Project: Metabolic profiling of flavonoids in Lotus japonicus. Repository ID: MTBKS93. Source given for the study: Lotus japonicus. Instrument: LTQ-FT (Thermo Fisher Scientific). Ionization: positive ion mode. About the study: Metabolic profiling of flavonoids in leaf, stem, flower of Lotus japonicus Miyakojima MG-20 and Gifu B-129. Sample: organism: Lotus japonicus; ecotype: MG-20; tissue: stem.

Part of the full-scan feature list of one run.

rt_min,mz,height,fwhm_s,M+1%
40.51,1057.380,1.3e4,14,81
40.51,815.991,1.1e4,8,-
40.51,459.590,1.1e4,10,54
40.51,1399.225,8.8e3,8,-
40.52,827.354,1.3e4,8,49
40.52,953.132,1.1e4,8,-
40.52,674.130,9.5e3,11,-
40.54,449.118,1.4e4,13,-
40.54,698.323,1.4e4,9,-
40.54,1174.504,1.0e4,25,-
40.54,235.545,9.2e3,12,-
40.56,844.380,1.2e4,10,-
40.57,468.081,2.4e4,10,51
40.59,601.253,1.1e4,9,27
40.62,756.364,1.0e4,12,40
40.64,589.191,1.2e4,11,37
40.64,768.328,9.6e3,9,53
40.66,624.228,1.0e4,8,-
40.67,235.180,2.8e4,40,19
40.67,249.206,2.2e4,5,11
40.69,540.612,1.4e4,40,85
40.72,304.641,1.0e4,35,38
40.74,479.110,1.6e4,4,32
40.75,309.998,2.1e4,48,16
40.75,502.103,8.8e3,11,-
40.77,249.206,2.0e4,9,15
40.77,844.265,1.4e4,9,45
40.77,317.065,1.1e4,7,-
40.79,979.211,1.6e4,8,55
40.80,665.281,3.2e4,10,42
40.80,479.110,2.0e4,6,26
40.80,811.919,1.5e4,110,-
40.80,1126.686,1.1e4,45,25
40.80,405.208,1.0e4,29,-
40.80,239.559,8.9e3,10,33
40.80,635.288,8.6e3,9,-
40.82,308.001,2.3e4,13,-
40.82,562.341,9.5e3,40,-
40.87,235.180,2.4e4,15,-
40.87,303.049,1.6e4,4,-
40.89,271.188,3.2e4,24,-
40.89,577.119,1.9e4,9,-
40.90,783.311,1.9e4,8,41
40.90,1267.630,1.8e4,8,58
40.95,787.208,1.8e4,8,55
40.95,775.108,1.0e4,16,-
40.95,488.595,8.5e3,20,-
40.97,963.117,2.3e4,17,-
40.97,919.160,2.2e4,17,40
40.97,1141.234,1.8e4,14,-
40.97,1399.226,1.6e4,17,-
40.97,459.596,1.5e4,18,42
40.97,813.064,1.4e4,18,51
40.97,917.686,1.3e4,14,-
40.98,952.130,3.2e4,16,32
40.98,960.124,3.2e4,17,-
40.98,449.118,2.0e4,15,-
40.98,1364.281,1.3e4,13,-
40.98,629.050,8.3e3,14,-
41.00,304.053,3.7e4,14,-
41.00,805.069,1.6e4,15,36
41.02,814.987,3.2e4,20,-
41.02,741.223,2.3e4,9,49
41.02,818.981,1.9e4,15,-
41.02,617.148,1.7e4,9,-
41.02,1065.247,9.5e3,11,67
41.03,1400.230,1.1e4,15,-
41.05,308.000,1.7e4,4,-
41.05,459.599,1.3e4,10,-
41.06,1364.783,1.6e4,14,-
41.06,480.984,1.3e4,13,-
41.06,1365.283,1.2e4,14,-
41.06,297.583,9.4e3,10,-
41.08,961.117,3.5e4,16,56
41.08,1140.231,2.5e4,12,96
41.08,693.134,2.0e4,16,-
41.08,224.557,1.6e4,11,16
41.08,450.100,1.3e4,13,-
41.08,471.082,1.3e4,19,-
41.08,897.208,1.0e4,16,42
41.10,1383.254,2.0e4,17,80
41.10,964.120,1.1e4,17,-
41.10,959.089,9.1e3,14,-
41.10,478.986,8.8e3,15,-
41.11,674.130,1.7e4,20,-
41.11,449.125,8.8e3,17,-
41.13,493.134,2.8e4,9,26
41.13,235.180,2.7e4,9,-
41.13,672.133,1.4e4,14,26
41.13,665.281,1.3e4,9,-
41.13,921.165,1.3e4,17,44
41.13,311.995,9.0e3,29,-
41.15,667.297,2.5e4,10,32
41.15,577.119,2.2e4,19,-
41.16,308.000,2.2e4,7,-
41.18,468.081,2.0e4,12,-
41.18,225.057,1.3e4,8,-
41.23,1122.500,2.2e4,12,-
41.24,376.038,3.5e4,23,24
41.26,271.188,3.3e4,11,-
41.26,1110.491,9.2e3,13,-
41.27,625.176,2.8e4,9,35
41.27,647.158,2.3e4,9,34
41.31,376.038,3.5e4,4,-
41.31,1108.484,3.1e4,22,67
41.34,249.206,1.6e4,29,-
41.34,536.233,1.0e4,9,-
41.34,317.065,9.7e3,4,-
41.36,494.332,1.3e4,10,-
41.36,1121.572,8.8e3,10,58
41.37,833.247,9.3e3,9,-
41.37,649.267,8.8e3,9,-
41.39,308.000,2.3e4,9,-
41.39,472.093,1.5e4,14,-
41.39,828.291,1.2e4,9,36
41.39,612.192,1.2e4,8,-
41.41,317.065,3.4e4,5,-
41.41,235.180,2.3e4,4,-
41.41,617.147,1.8e4,10,23
41.42,570.312,2.2e4,8,35
41.42,553.285,2.0e4,9,27
41.42,595.165,1.3e4,12,-
41.42,450.104,1.2e4,10,-
41.42,1389.518,9.8e3,7,56
41.44,224.554,2.6e4,10,-
41.44,575.267,1.8e4,8,23
41.44,224.552,1.3e4,11,-
41.44,449.096,8.4e3,10,-
41.51,271.188,3.1e4,10,-
41.51,308.000,2.2e4,5,-
41.51,224.555,1.0e4,6,-
41.51,998.385,8.6e3,12,52
41.52,1123.503,1.3e4,28,-
41.52,304.641,1.0e4,40,-
41.61,249.206,1.7e4,9,-
41.61,689.279,1.1e4,10,42
41.64,971.317,1.6e4,10,44
41.66,235.180,3.0e4,26,-
41.66,343.175,1.1e4,10,-
41.67,963.390,1.4e4,10,44
41.67,980.418,9.2e3,9,44
41.69,701.359,1.4e4,9,43
41.69,657.178,1.2e4,10,31
41.71,718.385,1.7e4,9,37
41.71,723.340,1.6e4,10,39
41.71,539.306,1.2e4,9,-
41.71,652.223,1.1e4,8,32
41.71,985.372,9.0e3,9,44
41.74,309.998,2.2e4,31,-
41.74,405.208,9.2e3,24,-
41.76,700.281,1.3e4,9,26
41.77,271.188,3.2e4,16,-
41.77,249.206,1.6e4,5,-
41.81,540.612,1.7e4,58,-
41.81,1269.608,1.4e4,10,74
41.81,1126.686,1.3e4,70,-
41.81,803.354,1.2e4,9,40
41.82,304.641,1.0e4,30,-
41.82,405.207,9.1e3,17,43
41.86,453.306,1.1e4,7,24
41.92,249.206,1.6e4,8,18
41.94,701.359,2.3e4,9,36
41.94,723.340,1.5e4,8,30
41.94,539.306,1.2e4,7,-
41.94,304.641,9.3e3,12,-
41.99,271.188,2.9e4,7,-
41.99,308.000,2.1e4,18,-
41.99,1014.467,1.5e4,29,54
41.99,459.222,1.1e4,10,-
41.99,546.169,9.4e3,10,-
42.01,899.358,1.8e4,7,39
42.04,685.833,1.1e4,9,67
42.04,676.818,9.7e3,10,69
42.04,624.228,9.3e3,8,-
42.06,1375.612,1.9e4,10,76
42.06,688.310,1.1e4,9,59
42.06,304.640,9.9e3,7,-
42.08,271.188,3.2e4,5,14
42.09,629.230,3.1e4,10,28
42.09,249.206,1.8e4,42,-
42.09,594.193,1.7e4,9,29
42.11,309.997,2.1e4,8,21
42.11,768.328,1.9e4,9,34
42.11,773.284,8.6e3,10,39
42.14,235.180,2.8e4,34,-
42.18,698.323,2.4e4,8,27
42.18,703.278,1.9e4,9,33
42.21,913.374,8.9e3,6,59
42.31,570.239,3.3e4,9,27
42.31,419.090,2.4e4,4,-
42.33,575.194,1.3e4,10,30
42.38,438.071,1.5e4,9,46
42.40,209.549,3.2e4,9,13
42.40,647.115,1.6e4,6,63
42.40,753.317,1.3e4,11,40
42.40,1027.369,1.2e4,9,52
42.40,899.100,1.1e4,9,56
42.40,854.213,9.4e3,9,-
42.40,688.242,8.3e3,13,-
42.41,287.055,2.6e4,11,16
42.41,770.344,2.0e4,9,38
42.41,891.106,1.9e4,7,40
42.41,429.585,1.2e4,9,31
42.41,441.072,9.9e3,13,-
42.41,775.299,9.5e3,10,-
42.41,457.053,8.6e3,7,-
42.43,209.548,1.8e4,11,23
42.45,1121.572,2.3e4,17,56
42.46,271.188,3.4e4,19,14
42.46,633.273,3.2e4,10,25
42.46,628.317,2.2e4,11,30
42.48,308.000,2.2e4,15,-
42.51,309.998,1.9e4,10,-
42.58,582.275,1.0e4,10,42
42.60,689.279,1.2e4,10,38
42.61,459.222,9.1e3,10,-
42.65,271.188,3.1e4,10,-
42.65,973.499,2.5e4,8,45
42.65,380.032,1.7e4,238,-
42.65,1289.575,1.1e4,9,69
42.68,481.185,9.3e3,5,-
42.70,626.809,2.2e4,10,64
42.70,941.510,1.0e4,12,81
42.70,626.798,9.6e3,11,64
42.71,888.321,1.2e4,14,-
42.71,1118.721,1.2e4,194,-
42.71,311.995,8.8e3,14,-
42.73,235.180,2.9e4,38,17
42.73,401.253,1.3e4,6,-
42.73,1108.561,9.0e3,11,42
42.75,646.285,2.1e4,10,57
42.75,609.267,1.7e4,183,-
42.75,439.357,1.7e4,8,26
42.75,441.239,1.3e4,8,21
42.75,601.410,1.0e4,8,36
42.75,975.516,9.7e3,12,61
42.75,855.413,8.9e3,8,93
42.76,419.264,2.8e4,8,19
42.76,481.186,1.8e4,7,-
42.76,457.368,9.9e3,9,-
42.76,783.489,9.9e3,9,56
42.76,1121.530,8.7e3,11,-
42.78,859.338,1.8e4,9,41
42.78,249.206,1.6e4,11,-
42.78,1107.557,1.6e4,10,-
42.79,1239.599,3.6e4,9,58
42.79,309.998,2.3e4,22,-
42.81,465.103,1.0e4,61,-
42.83,945.505,9.3e3,8,55
42.88,886.361,3.5e4,9,45
42.88,1237.619,3.5e4,10,73
42.88,271.188,2.8e4,10,18
42.90,943.525,9.2e3,8,64
42.95,309.998,2.2e4,7,-
42.95,405.208,9.3e3,119,-
42.95,1013.455,9.2e3,34,-
42.98,249.206,1.7e4,14,-
43.05,1107.557,3.2e4,14,72
43.05,990.328,8.6e3,17,35
43.07,540.947,1.5e4,46,-
43.07,688.242,1.1e4,16,39
43.07,1240.602,1.1e4,8,62
43.08,1012.452,2.0e4,37,-
43.10,235.180,3.0e4,31,12
43.10,989.325,1.8e4,19,-
43.13,585.288,2.0e4,9,31
43.13,1026.468,1.0e4,38,-
43.15,271.188,3.0e4,28,-
43.15,545.295,8.5e3,11,-
43.17,809.341,3.5e4,8,37
43.17,309.997,2.3e4,12,20
43.17,479.189,1.9e4,10,25
43.17,769.349,1.5e4,8,36
43.20,580.333,2.6e4,10,35
43.20,304.641,1.1e4,94,32
43.24,777.260,1.4e4,9,37
43.27,812.297,8.9e3,9,52
43.29,308.000,2.3e4,43,-
43.29,249.206,1.7e4,31,-
43.32,449.108,2.6e4,12,22
43.34,1002.401,1.0e4,11,60
43.35,771.212,1.3e4,8,54
43.37,858.280,1.4e4,10,40
43.39,309.998,2.3e4,13,-
43.40,513.267,1.1e4,9,-
43.40,304.642,1.0e4,33,-
43.47,332.084,8.5e3,4,-
43.48,463.116,1.5e4,10,-
43.50,317.065,1.4e4,8,-
43.52,596.074,8.6e3,10,-
43.53,1091.562,3.3e4,13,54
43.53,510.160,3.2e4,9,26
43.53,1002.286,3.1e4,8,50
43.53,588.080,1.7e4,8,27
43.55,331.077,2.5e4,9,-
43.55,481.204,2.2e4,8,25
43.55,493.134,2.1e4,10,28
43.55,459.215,1.3e4,8,25
43.55,712.322,1.2e4,14,69
43.55,1039.178,1.1e4,6,58
43.55,985.260,1.0e4,7,-
43.57,309.997,2.3e4,13,-
43.57,441.246,1.6e4,10,-
43.57,1101.406,1.3e4,10,77
43.57,515.107,1.3e4,9,-
43.57,436.290,1.1e4,8,-
43.57,973.330,9.0e3,7,52
43.57,1009.218,8.3e3,6,-
43.58,482.251,1.4e4,4,-
43.58,995.305,1.3e4,8,56
43.58,655.186,9.4e3,7,-
43.60,1011.277,1.4e4,8,73
43.60,974.385,1.2e4,7,41
43.60,979.341,1.2e4,9,69
43.60,961.394,8.6e3,10,-
43.60,1030.462,8.4e3,20,54
43.61,308.000,2.1e4,4,19
43.61,1019.273,1.2e4,7,56
43.63,977.231,1.7e4,11,60
43.63,1073.505,1.7e4,10,65
43.63,447.216,1.7e4,5,22
43.63,972.275,1.5e4,8,53
43.63,1042.526,1.0e4,10,95
43.65,1423.636,2.9e4,14,87
43.65,482.252,2.7e4,8,22
43.65,519.152,2.1e4,11,-
43.65,503.180,1.7e4,12,32
43.65,243.608,1.6e4,10,27
43.65,241.130,1.4e4,9,24
43.65,973.421,1.2e4,7,41
43.65,484.206,1.1e4,8,41
43.65,716.319,1.0e4,5,58
43.66,946.484,2.8e4,7,44
43.66,949.331,2.3e4,9,41
43.66,527.146,2.2e4,10,24
43.66,991.371,2.1e4,7,44
43.66,983.377,2.1e4,9,51
43.66,944.374,1.9e4,8,55
43.66,503.189,1.8e4,9,-
43.66,927.348,1.6e4,9,41
43.66,302.073,1.1e4,6,-
43.66,883.360,9.5e3,8,48
43.68,981.268,2.8e4,8,53
43.68,989.262,1.8e4,9,49
43.68,925.240,9.6e3,8,47
43.68,531.142,8.7e3,8,-
43.69,763.187,2.0e4,7,39
43.69,943.268,1.4e4,8,27
43.69,1071.395,1.3e4,12,-
43.71,308.000,2.3e4,6,-
43.71,965.295,2.3e4,9,50
43.71,1121.528,1.2e4,10,50
43.71,241.130,1.0e4,10,-
43.73,947.221,2.7e4,9,56
43.73,979.156,9.9e3,8,42
43.73,1143.554,9.5e3,12,61
43.73,1135.507,8.4e3,9,67
43.74,942.265,2.9e4,9,-
43.74,309.998,2.3e4,31,-
43.74,973.499,2.0e4,8,44
43.74,959.520,1.1e4,9,-
43.74,1072.399,9.4e3,10,-
43.78,308.000,2.3e4,4,-
43.78,249.206,1.7e4,6,-
43.83,876.292,1.2e4,8,40
43.84,841.254,1.9e4,9,46
43.84,549.201,1.2e4,8,24
43.91,235.180,2.9e4,23,14
43.94,308.000,2.2e4,29,-
43.96,844.265,9.9e3,9,39
43.97,767.254,1.6e4,10,-
43.99,802.291,8.9e3,11,45
44.03,449.108,2.1e4,13,27
44.03,405.209,8.5e3,24,-
44.06,271.188,3.0e4,10,-
44.08,249.206,1.6e4,25,-
44.08,560.234,1.4e4,10,29
44.08,311.995,8.4e3,30,-
44.09,580.333,1.1e4,9,-
44.13,787.359,2.3e4,9,37
44.13,525.327,8.4e3,9,-
44.14,542.353,2.2e4,9,28
44.14,1227.466,1.9e4,9,57
44.16,804.386,1.0e4,8,35
44.21,1075.343,2.2e4,15,-
44.23,1345.602,1.7e4,9,73
44.23,1213.451,1.3e4,9,69
44.28,1254.646,1.4e4,8,64
44.28,645.272,1.0e4,8,-
44.28,1045.333,9.2e3,28,-
44.28,599.267,9.2e3,11,-
44.30,1076.346,1.3e4,18,-
44.30,594.312,1.3e4,9,26
44.30,599.137,8.4e3,53,-
44.33,570.239,1.3e4,10,-
44.35,433.104,3.2e4,10,-
44.35,216.557,1.6e4,4,-
44.35,967.379,9.3e3,9,37
44.36,249.206,1.9e4,8,-
44.36,984.407,1.0e4,9,52
